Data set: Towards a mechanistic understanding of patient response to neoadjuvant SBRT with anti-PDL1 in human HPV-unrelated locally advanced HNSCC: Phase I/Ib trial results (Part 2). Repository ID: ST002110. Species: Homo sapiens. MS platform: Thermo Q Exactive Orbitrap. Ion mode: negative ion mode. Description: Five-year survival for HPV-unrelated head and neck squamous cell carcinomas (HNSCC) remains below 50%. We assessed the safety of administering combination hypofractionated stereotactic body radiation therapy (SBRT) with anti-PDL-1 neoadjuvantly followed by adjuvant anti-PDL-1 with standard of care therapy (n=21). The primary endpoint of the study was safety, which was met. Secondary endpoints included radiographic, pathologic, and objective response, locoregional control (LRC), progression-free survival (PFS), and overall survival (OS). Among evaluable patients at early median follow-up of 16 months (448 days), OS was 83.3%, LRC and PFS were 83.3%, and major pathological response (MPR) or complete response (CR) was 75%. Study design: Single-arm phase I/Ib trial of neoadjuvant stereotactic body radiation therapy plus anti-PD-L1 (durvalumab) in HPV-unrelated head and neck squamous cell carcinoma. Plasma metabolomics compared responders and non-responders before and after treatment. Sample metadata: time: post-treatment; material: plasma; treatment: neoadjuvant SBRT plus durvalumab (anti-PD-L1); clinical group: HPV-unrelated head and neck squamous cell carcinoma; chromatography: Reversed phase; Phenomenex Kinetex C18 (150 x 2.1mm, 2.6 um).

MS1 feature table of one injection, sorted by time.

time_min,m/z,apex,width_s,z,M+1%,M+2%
1.56,92.928,5.0e3,6,-,-,-
1.57,91.029,1.4e5,5,-,-,-
1.57,186.113,8.6e4,7,-,-,-
1.57,197.807,7.4e4,14,-,-,-
1.57,102.018,4.4e4,50,-,-,-
1.57,188.985,2.1e4,6,-,-,-
1.57,96.019,2.0e4,51,-,-,-
1.57,234.975,6.2e3,13,-,-,-
1.57,130.086,5.8e3,6,-,-,-
1.57,125.023,5.7e3,6,-,-,-
1.57,126.944,5.5e3,8,-,-,-
1.57,239.077,5.1e3,5,-,-,-
1.57,153.091,4.9e3,5,-,-,-
1.57,216.966,4.7e3,7,-,-,-
1.58,96.027,6.0e3,3,-,-,-
1.58,203.936,5.8e3,8,-,-,-
1.59,187.116,8.2e3,7,-,-,-
1.60,73.039,2.4e4,37,-,-,-
1.60,207.105,5.8e3,9,-,-,-
1.61,100.003,6.7e4,51,-,-,-
1.61,103.002,3.7e4,21,-,-,-
1.61,127.013,2.7e4,53,-,-,-
1.61,91.930,1.9e4,21,-,-,-
1.61,99.027,1.4e4,15,-,-,-
1.61,182.056,9.9e3,40,-,-,-
1.61,118.013,7.1e3,12,-,-,-
1.61,105.959,6.9e3,12,-,-,-
1.61,156.920,6.2e3,8,-,-,-
1.61,86.006,5.3e3,8,-,-,-
1.62,124.998,6.0e3,7,-,-,-
1.63,309.823,8.1e3,40,-,-,-
1.63,147.066,6.5e3,11,-,-,-
1.63,128.009,6.3e3,9,-,-,-
1.64,152.977,2.8e4,6,-,-,-
1.64,138.030,2.8e4,51,-,-,-
1.64,112.003,1.7e4,48,-,-,-
1.64,310.931,1.5e4,6,-,-,-
1.64,282.936,1.4e4,6,-,-,-
1.64,196.910,1.4e4,22,-,-,-
1.64,156.040,1.1e4,15,-,-,-
